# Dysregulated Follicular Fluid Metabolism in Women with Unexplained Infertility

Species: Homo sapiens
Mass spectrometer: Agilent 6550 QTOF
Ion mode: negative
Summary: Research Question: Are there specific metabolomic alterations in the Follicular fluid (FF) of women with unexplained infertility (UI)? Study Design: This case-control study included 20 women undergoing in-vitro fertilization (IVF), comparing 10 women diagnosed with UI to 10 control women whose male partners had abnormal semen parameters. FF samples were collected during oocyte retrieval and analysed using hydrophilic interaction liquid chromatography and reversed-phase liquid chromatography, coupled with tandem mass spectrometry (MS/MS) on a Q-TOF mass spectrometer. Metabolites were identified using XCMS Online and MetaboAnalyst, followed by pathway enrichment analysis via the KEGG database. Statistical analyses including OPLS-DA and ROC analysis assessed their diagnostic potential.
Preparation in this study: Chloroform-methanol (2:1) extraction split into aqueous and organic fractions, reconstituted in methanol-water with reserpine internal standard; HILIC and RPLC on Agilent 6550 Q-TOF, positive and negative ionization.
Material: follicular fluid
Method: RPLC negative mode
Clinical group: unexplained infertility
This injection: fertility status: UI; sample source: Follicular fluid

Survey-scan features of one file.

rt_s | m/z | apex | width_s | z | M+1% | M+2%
150 | 200.9165 | 1.0e3 | 79 | - | - | -
150 | 232.9235 | 9.9e2 | 36 | - | - | -
150 | 258.9133 | 7.2e2 | 16 | - | - | -
150 | 196.9399 | 5.9e2 | 7 | - | - | -
150 | 178.9896 | 5.8e2 | 9 | - | - | -
150 | 332.9130 | 5.0e2 | 24 | - | - | -
151 | 162.0159 | 8.4e2 | 37 | - | - | -
151 | 182.9503 | 8.2e2 | 126 | - | - | -
151 | 245.0891 | 7.0e2 | 14 | - | - | -
151 | 232.9808 | 5.3e2 | 22 | - | - | -
151 | 130.9220 | 4.9e2 | 21 | - | - | -
151 | 280.9830 | 4.8e2 | 5 | - | - | -
151 | 214.9213 | 4.5e2 | 8 | - | - | -
151 | 244.9822 | 3.9e2 | 17 | - | - | -
151 | 238.8904 | 3.8e2 | 15 | - | - | -
151 | 194.8776 | 3.6e2 | 8 | - | - | -
151 | 288.8693 | 3.5e2 | 7 | - | - | -
154 | 152.9747 | 5.7e2 | 32 | - | - | -
154 | 149.0930 | 5.2e2 | 23 | - | - | -
154 | 261.8081 | 5.1e2 | 28 | - | - | -
154 | 236.8959 | 4.6e2 | 8 | - | - | -
154 | 263.8465 | 4.2e2 | 13 | - | - | -
154 | 140.9930 | 4.0e2 | 13 | - | - | -
154 | 222.9206 | 3.7e2 | 10 | - | - | -
154 | 155.9058 | 3.3e2 | 10 | - | - | -
154 | 250.9888 | 3.0e2 | 6 | - | - | -
155 | 218.9270 | 1.1e3 | 137 | - | - | -
155 | 192.8832 | 7.4e2 | 67 | - | - | -
155 | 165.8337 | 5.7e2 | 14 | - | - | -
155 | 154.9886 | 4.9e2 | 48 | - | - | -
155 | 196.9818 | 4.1e2 | 16 | - | - | -
155 | 128.9938 | 4.0e2 | 8 | - | - | -
155 | 292.9758 | 3.9e2 | 8 | - | - | -
155 | 310.9101 | 3.7e2 | 24 | - | - | -
155 | 286.8716 | 2.9e2 | 7 | - | - | -
156 | 346.8849 | 1.3e3 | 106 | - | - | -
156 | 254.9825 | 6.6e2 | 26 | - | - | -
156 | 180.9703 | 6.4e2 | 7 | - | - | -
156 | 202.9902 | 3.7e2 | 6 | - | - | -
156 | 408.8959 | 3.4e2 | 12 | - | - | -
157 | 256.7627 | 5.6e2 | 61 | - | - | -
157 | 206.0810 | 5.1e2 | 9 | - | - | -
157 | 137.0211 | 4.7e2 | 26 | - | - | -
157 | 300.9907 | 4.6e2 | 11 | - | - | -
157 | 202.8250 | 4.6e2 | 15 | - | - | -
157 | 202.9144 | 4.3e2 | 15 | - | - | -
157 | 356.9896 | 3.6e2 | 10 | - | - | -
157 | 306.9930 | 3.2e2 | 9 | - | - | -
157 | 196.9995 | 3.1e2 | 6 | - | - | -
158 | 152.8774 | 6.0e2 | 19 | - | - | -
158 | 224.9894 | 5.7e2 | 14 | - | - | -
158 | 220.9808 | 5.4e2 | 44 | - | - | -
158 | 226.9920 | 5.2e2 | 7 | - | - | -
158 | 266.9855 | 4.9e2 | 6 | - | - | -
158 | 114.9308 | 4.6e2 | 41 | - | - | -
158 | 350.9850 | 3.6e2 | 9 | - | - | -
158 | 181.8941 | 3.3e2 | 11 | - | - | -
158 | 238.9884 | 3.0e2 | 7 | - | - | -
159 | 127.8667 | 6.7e2 | 35 | - | - | -
159 | 237.0855 | 6.4e2 | 29 | - | - | -
159 | 236.9750 | 4.8e2 | 10 | - | - | -
159 | 332.9104 | 4.7e2 | 12 | - | - | -
159 | 124.8875 | 4.1e2 | 19 | - | - | -
159 | 266.7734 | 3.8e2 | 23 | - | - | -
160 | 159.8426 | 7.7e2 | 39 | - | - | -
160 | 170.9836 | 7.5e2 | 90 | - | - | -
160 | 276.9875 | 4.2e2 | 15 | - | - | -
160 | 212.8527 | 4.1e2 | 18 | - | - | -
161 | 229.0490 | 4.3e3 | 71 | - | - | -
161 | 140.9143 | 1.0e3 | 241 | - | - | -
161 | 180.9858 | 8.6e2 | 17 | - | - | -
161 | 348.8819 | 6.5e2 | 75 | - | - | -
161 | 279.8518 | 6.4e2 | 68 | - | - | -
161 | 172.8761 | 5.3e2 | 4 | - | - | -
161 | 312.8720 | 5.2e2 | 20 | - | - | -
162 | 278.9371 | 4.8e2 | 12 | - | - | -
162 | 260.9228 | 4.7e2 | 17 | - | - | -
162 | 143.8641 | 4.7e2 | 9 | - | - | -
163 | 281.2442 | 4.0e2 | 16 | - | - | -
164 | 202.7983 | 6.4e2 | 54 | - | - | -
164 | 200.9530 | 4.4e2 | 9 | - | - | -
164 | 232.9785 | 4.0e2 | 8 | - | - | -
164 | 158.9467 | 3.2e2 | 16 | - | - | -
166 | 172.9535 | 1.1e3 | 118 | - | - | -
166 | 198.9947 | 4.9e2 | 27 | - | - | -
166 | 617.1926 | 4.6e2 | 62 | - | - | -
166 | 176.8997 | 4.2e2 | 11 | - | - | -
166 | 322.9879 | 4.2e2 | 10 | - | - | -
166 | 312.9076 | 3.2e2 | 8 | - | - | -
167 | 208.9301 | 1.3e3 | 93 | - | - | -
167 | 166.9195 | 1.0e3 | 15 | - | - | -
167 | 176.8336 | 7.5e2 | 17 | - | - | -
167 | 230.0518 | 5.4e2 | 44 | - | - | -
167 | 252.9887 | 3.5e2 | 18 | - | - | -
167 | 126.9004 | 3.2e2 | 9 | - | - | -
167 | 231.0462 | 2.6e2 | 8 | - | - | -
168 | 224.9943 | 6.0e2 | 6 | - | - | -
168 | 182.9853 | 3.6e2 | 8 | - | - | -
169 | 335.0340 | 1.1e3 | 40 | - | - | -
169 | 168.9454 | 1.1e3 | 97 | - | - | -
169 | 268.9085 | 6.2e2 | 20 | - | - | -
169 | 272.9001 | 5.9e2 | 7 | - | - | -
169 | 132.9178 | 5.6e2 | 49 | - | - | -
169 | 246.9194 | 5.2e2 | 9 | - | - | -
169 | 207.0983 | 3.3e2 | 12 | - | - | -
169 | 356.9946 | 3.2e2 | 17 | - | - | -
170 | 256.8181 | 7.4e2 | 29 | - | - | -
170 | 165.8345 | 6.3e2 | 7 | - | - | -
170 | 192.8781 | 5.1e2 | 12 | - | - | -
170 | 291.0001 | 4.9e2 | 10 | - | - | -
170 | 236.8929 | 4.4e2 | 6 | - | - | -
170 | 257.9210 | 4.0e2 | 14 | - | - | -
170 | 350.9998 | 3.4e2 | 15 | - | - | -
171 | 132.8821 | 2.0e3 | 68 | - | - | -
171 | 234.9269 | 1.6e3 | 129 | - | - | -
171 | 331.9148 | 6.8e2 | 13 | - | - | -
171 | 248.9924 | 4.4e2 | 6 | - | - | -
171 | 250.9928 | 3.9e2 | 5 | - | - | -
171 | 203.8276 | 2.7e2 | 10 | - | - | -
172 | 177.8386 | 6.8e2 | 10 | - | - | -
172 | 334.9913 | 5.9e2 | 8 | - | - | -
172 | 214.9211 | 5.1e2 | 57 | - | - | -
172 | 146.9842 | 4.8e2 | 31 | - | - | -
172 | 341.0004 | 3.4e2 | 12 | - | - | -
172 | 299.0093 | 3.2e2 | 8 | - | - | -
173 | 162.9963 | 6.0e2 | 42 | - | - | -
173 | 195.0472 | 4.8e2 | 21 | - | - | -
173 | 306.9312 | 4.6e2 | 8 | - | - | -
173 | 276.9275 | 3.3e2 | 7 | - | - | -
173 | 110.9227 | 3.3e2 | 12 | - | - | -
174 | 135.8912 | 7.0e2 | 35 | - | - | -
174 | 292.9792 | 5.4e2 | 10 | - | - | -
174 | 185.8722 | 4.5e2 | 40 | - | - | -
174 | 229.8699 | 4.3e2 | 25 | - | - | -
174 | 407.8970 | 3.9e2 | 24 | - | - | -
174 | 581.1444 | 3.0e2 | 13 | - | - | -
175 | 270.9044 | 1.2e3 | 151 | - | - | -
175 | 220.9225 | 1.1e3 | 164 | - | - | -
175 | 230.9522 | 9.3e2 | 138 | - | - | -
175 | 230.0530 | 5.5e2 | 20 | - | - | -
175 | 186.9966 | 5.4e2 | 16 | - | - | -
175 | 202.9130 | 5.4e2 | 12 | - | - | -
175 | 314.8763 | 5.1e2 | 14 | - | - | -
175 | 358.9878 | 3.9e2 | 9 | - | - | -
175 | 348.9836 | 3.0e2 | 7 | - | - | -
176 | 112.9016 | 6.1e2 | 15 | - | - | -
178 | 174.9189 | 1.5e3 | 122 | - | - | -
178 | 178.9747 | 8.1e2 | 31 | - | - | -
178 | 240.9875 | 4.5e2 | 11 | - | - | -
178 | 236.9235 | 4.4e2 | 10 | - | - | -
178 | 202.8246 | 4.2e2 | 30 | - | - | -
178 | 539.1339 | 3.6e2 | 28 | - | - | -
178 | 222.9205 | 3.0e2 | 8 | - | - | -
179 | 200.8005 | 1.8e3 | 215 | - | - | -
179 | 246.9222 | 7.1e2 | 34 | - | - | -
179 | 321.0165 | 6.7e2 | 49 | - | - | -
180 | 210.9958 | 5.5e2 | 10 | - | - | -
180 | 282.9783 | 4.2e2 | 6 | - | - | -
180 | 447.0882 | 3.6e2 | 8 | - | - | -
180 | 320.7381 | 3.6e2 | 13 | - | - | -
181 | 155.8617 | 1.2e3 | 109 | - | - | -
181 | 268.7951 | 9.7e2 | 151 | - | - | -
181 | 300.9917 | 6.5e2 | 37 | - | - | -
181 | 312.8764 | 5.5e2 | 29 | - | - | -
181 | 252.8950 | 4.4e2 | 10 | - | - | -
181 | 120.9341 | 4.4e2 | 25 | - | - | -
181 | 332.9912 | 3.7e2 | 10 | - | - | -
181 | 118.9902 | 2.5e2 | 9 | - | - | -
182 | 180.9862 | 8.1e2 | 7 | - | - | -
182 | 256.8154 | 5.6e2 | 25 | - | - | -
182 | 208.8407 | 4.7e2 | 21 | - | - | -
182 | 185.8758 | 4.7e2 | 8 | - | - | -
182 | 408.8936 | 4.1e2 | 10 | - | - | -
182 | 126.8996 | 3.9e2 | 17 | - | - | -
182 | 196.9395 | 3.7e2 | 9 | - | - | -
182 | 288.8721 | 3.6e2 | 19 | - | - | -
182 | 256.9490 | 3.4e2 | 10 | - | - | -
184 | 260.7821 | 7.6e2 | 97 | - | - | -
184 | 168.9883 | 5.9e2 | 18 | - | - | -
184 | 308.9905 | 4.2e2 | 16 | - | - | -
184 | 541.2350 | 3.7e2 | 14 | - | - | -
185 | 330.9145 | 2.4e3 | 134 | - | - | -
185 | 156.9514 | 1.4e3 | 165 | - | - | -
185 | 129.8893 | 7.4e2 | 143 | - | - | -
185 | 210.9449 | 6.6e2 | 21 | - | - | -
185 | 266.7920 | 5.8e2 | 20 | - | - | -
185 | 155.9071 | 5.3e2 | 21 | - | - | -
186 | 220.8419 | 1.0e3 | 52 | - | - | -
186 | 152.9749 | 6.7e2 | 39 | - | - | -
186 | 210.9265 | 6.0e2 | 28 | - | - | -
186 | 306.9945 | 3.9e2 | 10 | - | - | -
187 | 332.9113 | 4.0e2 | 16 | - | - | -
189 | 192.9252 | 6.5e2 | 25 | - | - | -
189 | 228.9561 | 6.4e2 | 72 | - | - | -
189 | 256.8183 | 6.4e2 | 15 | - | - | -
189 | 192.8802 | 5.4e2 | 11 | - | - | -
189 | 276.9843 | 4.5e2 | 9 | - | - | -
189 | 242.0759 | 4.3e2 | 8 | - | - | -
190 | 158.8890 | 1.1e3 | 205 | - | - | -
190 | 165.8324 | 6.9e2 | 29 | - | - | -
